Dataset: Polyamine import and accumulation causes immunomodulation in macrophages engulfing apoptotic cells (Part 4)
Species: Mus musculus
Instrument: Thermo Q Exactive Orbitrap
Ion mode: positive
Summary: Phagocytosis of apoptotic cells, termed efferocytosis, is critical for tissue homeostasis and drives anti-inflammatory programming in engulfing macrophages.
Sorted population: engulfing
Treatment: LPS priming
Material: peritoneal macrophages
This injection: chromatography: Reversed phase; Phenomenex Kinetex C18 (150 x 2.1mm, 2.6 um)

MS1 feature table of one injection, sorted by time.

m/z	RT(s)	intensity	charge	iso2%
316.914	15	4.4e4	-	-
326.936	16	4.3e4	-	-
113.968	16	6.1e4	-	-
129.055	16	6.0e4	-	-
100.087	16	5.1e4	-	-
153.055	16	5.1e4	-	-
153.011	16	4.5e4	-	-
153.077	17	5.0e4	-	-
91.505	17	4.8e4	-	-
215.983	18	6.8e4	-	-
137.071	18	6.8e4	-	-
104.046	18	5.5e4	-	-
129.958	18	5.0e4	-	-
200.991	18	4.7e4	-	-
98.016	18	5.2e4	-	-
116.524	20	5.2e4	-	-
145.954	20	5.1e4	-	-
95.050	20	5.0e4	-	-
129.959	20	4.6e4	-	-
131.090	20	4.6e4	-	-
104.529	20	6.6e4	-	-
169.997	20	6.4e4	-	-
183.982	20	4.8e4	-	-
173.081	20	4.4e4	-	-
182.977	21	1.5e5	-	-
118.032	21	6.4e4	-	-
298.876	21	6.2e4	-	-
224.988	21	5.7e4	-	-
113.007	21	5.7e4	-	-
331.915	21	4.7e4	-	-
154.985	21	7.6e4	-	-
113.961	21	7.4e4	-	-
140.070	21	6.8e4	-	-
113.968	21	6.4e4	-	-
131.070	21	5.9e4	-	-
142.050	21	5.3e4	-	-
202.143	21	5.2e4	-	-
142.061	21	4.9e4	-	-
135.530	21	4.5e4	-	-
172.133	21	4.4e4	-	-
201.148	21	4.4e4	-	-
154.086	21	4.1e4	-	-
113.035	22	6.6e4	-	-
141.953	22	5.3e4	-	-
115.123	22	5.1e4	-	-
97.065	22	5.1e4	-	-
355.875	22	4.6e4	-	-
175.090	22	5.3e4	-	-
91.025	23	6.2e4	-	-
113.968	23	5.9e4	-	-
124.039	23	1.4e5	-	-
137.096	23	6.1e4	-	-
83.086	23	5.1e4	-	-
98.017	23	4.9e4	-	-
96.056	23	4.1e4	-	-
182.977	24	1.4e5	-	-
174.976	24	7.1e4	-	-
136.087	24	7.0e4	-	-
185.988	24	6.1e4	-	-
111.024	24	6.1e4	-	-
139.123	24	5.6e4	-	-
159.076	24	5.3e4	-	-
145.954	24	5.0e4	-	-
156.066	24	4.8e4	-	-
316.914	24	4.8e4	-	-
83.050	24	4.6e4	-	-
202.143	24	4.4e4	-	-
117.102	24	6.8e4	-	-
69.071	24	5.1e4	-	-
102.128	25	4.6e4	-	-
120.024	25	1.6e5	-	-
184.961	25	7.3e4	-	-
113.968	25	6.6e4	-	-
137.082	25	6.5e4	-	-
217.154	25	6.3e4	-	-
115.039	25	6.1e4	-	-
396.902	25	6.1e4	-	-
119.086	25	5.1e4	-	-
227.164	25	4.8e4	-	-
187.107	25	4.4e4	-	-
124.039	25	1.4e5	-	-
109.065	25	5.5e4	-	-
153.077	25	5.0e4	-	-
184.075	25	4.5e4	-	-
178.086	26	6.1e4	-	-
85.060	26	5.1e4	-	-
170.081	26	5.1e4	-	-
113.007	26	6.6e4	-	-
214.003	26	4.7e4	-	-
175.090	27	5.7e4	-	-
173.081	27	4.1e4	-	-
86.084	27	5.0e4	-	-
91.025	28	6.6e4	-	-
201.972	28	4.5e4	-	-
82.023	28	4.2e4	-	-
128.118	28	4.9e4	-	-
74.024	28	4.8e4	-	-
113.968	29	7.7e4	-	-
116.082	29	6.6e4	-	-
184.961	29	5.2e4	-	-
197.117	29	5.1e4	-	-
116.524	29	6.1e4	-	-
154.086	29	5.9e4	-	-
183.982	29	5.5e4	-	-
224.988	29	5.0e4	-	-
153.054	29	5.3e4	-	-
126.077	29	5.2e4	-	-
69.071	30	5.5e4	-	-
147.990	30	5.1e4	-	-
140.032	30	4.6e4	-	-
109.065	30	4.2e4	-	-
111.044	30	6.3e4	-	-
225.131	30	5.7e4	-	-
175.108	30	5.6e4	-	-
172.133	30	5.3e4	-	-
121.101	30	5.1e4	-	-
140.070	30	5.8e4	-	-
142.061	30	5.7e4	-	-
124.039	31	1.3e5	-	-
103.032	31	5.9e4	-	-
189.959	31	7.5e4	-	-
131.070	31	5.9e4	-	-
174.976	31	5.4e4	-	-
119.086	31	5.4e4	-	-
130.123	31	5.3e4	-	-
115.123	31	5.2e4	-	-
436.341	32	4.8e4	-	-
277.933	32	7.6e4	-	-
145.086	32	6.0e4	-	-
182.976	33	1.9e5	-	-
138.480	33	1.6e5	-	-
188.995	33	6.7e4	-	-
140.951	33	1.7e5	-	-
294.862	33	8.2e4	-	-
185.989	33	6.2e4	-	-
136.087	33	6.0e4	-	-
125.530	34	1.5e5	-	-
116.524	34	1.2e5	-	-
157.974	34	1.2e6	-	-
192.979	34	1.1e6	-	-
149.940	34	8.1e5	-	-
114.964	34	7.8e5	-	-
318.886	34	7.0e5	-	-
72.938	34	6.1e5	-	-
285.892	34	4.8e5	-	-
205.437	34	3.7e5	-	-
276.896	34	3.6e5	-	-
359.818	34	3.6e5	-	-
396.902	34	3.6e5	-	-
188.000	34	3.5e5	-	-
197.000	34	3.3e5	-	-
307.652	34	3.1e5	-	-
90.948	34	3.0e5	-	-
246.861	34	2.9e5	-	-
103.510	34	2.8e5	-	-
120.015	34	2.7e5	-	-
300.920	34	2.7e5	-	-
155.974	34	2.6e5	-	-
151.937	34	2.6e5	-	-
170.961	34	2.4e5	-	-
355.875	34	2.4e5	-	-
215.979	34	2.4e5	-	-
224.995	34	2.3e5	-	-
105.520	34	2.1e5	-	-
90.009	34	2.1e5	-	-
114.972	34	2.0e5	-	-
202.974	34	2.0e5	-	-
261.887	34	1.8e5	-	-
199.975	34	1.7e5	-	-
115.979	34	1.7e5	-	-
295.870	34	1.7e5	-	-
259.893	34	1.6e5	-	-
333.930	34	1.6e5	-	-
133.927	34	1.5e5	-	-
314.848	34	1.4e5	-	-
129.958	34	1.3e5	-	-
234.005	34	1.3e5	-	-
277.859	34	1.2e5	-	-
267.901	34	1.1e5	-	-
199.000	34	1.1e5	-	-
290.912	34	1.1e5	-	-
135.970	34	9.9e4	-	-
313.927	34	9.5e4	-	-
77.999	35	1.4e6	-	-
224.011	35	1.3e6	-	-
70.013	35	1.1e6	-	-
129.979	35	9.9e5	-	-
116.002	35	9.8e5	-	-
94.546	35	9.8e5	-	-
115.017	35	9.4e5	-	-
196.016	35	9.2e5	-	-
305.898	35	8.9e5	-	-
99.013	35	8.8e5	-	-
208.039	35	7.5e5	-	-
181.988	35	7.4e5	-	-
155.990	35	7.2e5	1	-
84.960	35	7.1e5	-	-
98.014	35	6.6e5	-	-
68.994	35	6.6e5	-	-
417.845	35	6.4e5	-	-
87.005	35	6.0e5	-	-
289.926	35	5.9e5	-	-
183.985	35	5.5e5	-	-
212.011	35	5.3e5	-	-
234.999	35	4.9e5	-	-
97.969	35	4.8e5	-	-
142.959	35	4.6e5	-	-
162.007	35	4.5e5	-	-
177.979	35	4.2e5	-	-
112.967	35	4.0e5	-	-
248.900	35	3.9e5	-	-
102.533	35	3.8e5	-	-
88.510	35	3.7e5	-	-
201.990	35	3.6e5	-	-
250.972	35	3.6e5	-	-
302.913	35	3.5e5	-	-
171.005	35	3.5e5	-	-
140.961	35	3.4e5	-	-
153.993	35	3.4e5	-	-
230.889	35	3.4e5	-	-
326.919	35	3.4e5	-	-
109.524	35	3.1e5	-	-
96.961	35	3.1e5	-	-
100.932	35	2.8e5	-	-
116.036	35	2.7e5	-	-
95.523	35	2.5e5	-	-
132.975	35	2.5e5	-	-
163.491	35	2.5e5	-	-
380.929	35	2.5e5	-	-
118.943	35	2.4e5	-	-
119.025	35	2.2e5	-	-
273.947	35	2.2e5	-	-
113.017	35	2.1e5	-	-
107.518	35	2.1e5	-	-
269.920	35	2.1e5	-	-
155.987	35	2.1e5	-	-
405.823	35	2.1e5	-	-
320.883	35	2.0e5	-	-
91.025	35	2.0e5	-	-
458.872	35	1.9e5	-	-
316.914	35	1.8e5	-	-
322.937	35	1.6e5	-	-
135.530	35	1.6e5	-	-
187.963	35	1.5e5	-	-
267.042	35	1.5e5	-	-
104.529	35	1.5e5	-	-
186.018	35	1.5e5	-	-
113.007	35	1.5e5	-	-
196.039	35	1.4e5	-	-
147.989	35	1.4e5	-	-
169.990	35	1.4e5	-	-
114.961	35	1.3e5	-	-
279.897	35	1.2e5	-	-
168.010	35	1.0e5	-	-
173.984	35	9.6e4	-	-
91.028	35	1.1e6	-	-
177.007	35	9.0e5	-	-
109.522	35	7.8e5	-	-
185.023	35	7.6e5	-	-
102.971	35	5.5e5	-	-
255.944	35	4.7e5	-	-
255.938	35	4.2e5	-	-
120.981	35	4.1e5	-	-
296.964	35	4.1e5	-	-
91.543	35	3.7e5	-	-
370.103	35	2.7e5	-	-
130.533	35	2.6e5	-	-
218.033	35	2.5e5	-	-
117.028	35	1.9e5	-	-
401.873	35	1.9e5	-	-
107.529	35	1.6e5	-	-
103.032	35	1.5e5	-	-
95.546	35	1.5e5	-	-
200.765	35	1.4e5	-	-
127.544	35	1.1e5	-	-
141.051	35	9.0e5	-	-
83.536	35	8.8e5	-	-
152.036	35	8.4e5	-	-
83.038	35	6.4e5	-	-
164.067	35	5.9e5	-	-
104.031	35	5.8e5	-	-
107.031	35	5.4e5	-	-
92.523	35	4.1e5	-	-
169.046	35	3.6e5	-	-
192.061	35	3.5e5	-	-
82.014	35	3.2e5	-	-
161.029	35	3.0e5	-	-
82.023	35	2.5e5	-	-
339.903	35	2.3e5	-	-
152.110	35	2.3e5	-	-
239.966	35	2.2e5	-	-
257.976	35	2.1e5	-	-
280.992	35	1.8e5	-	-
114.559	35	1.5e5	-	-
142.589	35	1.5e5	-	-
129.594	35	1.3e5	-	-
102.022	35	9.5e4	-	-
94.546	36	1.1e6	-	-
100.025	36	8.5e5	-	-
73.532	36	5.5e5	-	-
124.041	36	4.6e5	-	-
298.876	36	4.3e5	-	-
118.035	36	2.5e5	-	-
93.602	36	1.8e5	-	-
102.116	36	1.8e5	-	-
138.107	36	1.6e5	-	-
156.592	36	1.5e5	-	-
117.139	36	1.4e5	-	-
209.946	36	8.1e5	-	-
103.123	36	4.3e5	-	-
366.864	36	3.1e5	-	-
160.181	36	2.2e5	-	-
168.919	36	2.2e5	-	-
152.947	36	1.3e6	-	-
272.944	36	1.3e6	-	-
372.881	36	1.2e6	-	-
440.868	36	1.2e6	-	-
204.957	36	1.0e6	-	-
508.856	36	7.5e5	-	-
340.931	36	6.8e5	-	-
112.112	36	6.7e5	-	-
170.957	36	6.5e5	-	-
132.987	36	6.3e5	-	-
408.918	36	6.1e5	-	-
476.905	36	4.6e5	-	-
268.961	36	3.6e5	-	-
133.097	36	3.6e5	-	-
175.034	36	3.3e5	-	-
89.108	36	2.9e5	-	-
161.018	36	2.8e5	-	-
73.587	36	2.5e5	-	-
101.528	36	2.5e5	-	-
124.037	37	1.4e6	-	-
764.832	37	1.1e6	-	-
111.541	37	7.9e5	-	-
832.819	37	7.6e5	-	-
597.872	37	6.8e5	-	-
191.076	37	6.4e5	-	-
576.843	37	6.3e5	-	-
900.807	37	5.7e5	-	-
100.033	37	5.3e5	-	-
644.830	37	5.1e5	-	-
94.610	37	4.6e5	-	-
673.847	37	3.3e5	-	-
259.063	37	3.2e5	-	-
156.076	37	3.1e5	-	-
194.078	37	2.9e5	-	-
108.537	37	2.8e5	-	-
261.960	37	2.4e5	-	-
87.602	37	2.3e5	-	-
113.036	37	2.1e5	-	-
270.977	37	2.0e5	-	-
111.538	37	2.0e5	-	-
696.844	37	1.5e6	-	-
608.868	37	1.5e6	-	-
135.053	37	1.4e6	-	-
786.823	37	1.3e6	-	-
703.363	37	1.3e6	-	-
631.866	37	1.2e6	-	-
699.853	37	1.2e6	-	-
273.300	37	1.1e6	-	-
532.893	37	1.1e6	-	-
665.859	37	1.1e6	-	-
854.809	37	1.0e6	-	-
180.063	37	9.2e5	-	-
204.207	37	8.1e5	-	-
922.797	37	6.5e5	-	-
139.048	37	6.4e5	-	-
140.068	37	4.9e5	-	-
169.094	37	4.8e5	-	-
327.051	37	3.8e5	-	-
154.047	37	3.3e5	-	-
780.805	37	3.3e5	-	-
263.145	37	2.9e5	-	-
187.191	37	2.7e5	-	-
106.038	37	2.7e5	-	-
195.099	37	2.5e5	-	-
181.083	37	2.4e5	-	-
153.063	37	2.4e5	-	-
173.078	37	2.3e5	-	-
115.037	37	6.5e5	-	-
160.968	37	5.8e5	-	-
690.829	37	5.3e5	-	-
258.899	37	5.0e5	-	-
486.866	37	4.7e5	-	-
622.841	37	4.6e5	-	-
712.818	37	4.5e5	-	-
289.295	37	3.3e5	-	-
140.032	37	2.8e5	-	-
312.909	37	2.6e5	-	-
278.922	37	1.5e6	-	-
248.891	37	7.7e5	-	-
316.878	37	7.6e5	-	-
65.020	37	6.1e5	-	-
122.925	37	4.7e5	-	-
210.935	37	4.4e5	-	-
300.883	38	1.5e6	-	-
312.857	38	1.0e6	-	-
204.922	38	6.0e5	-	-
108.949	38	3.0e5	-	-
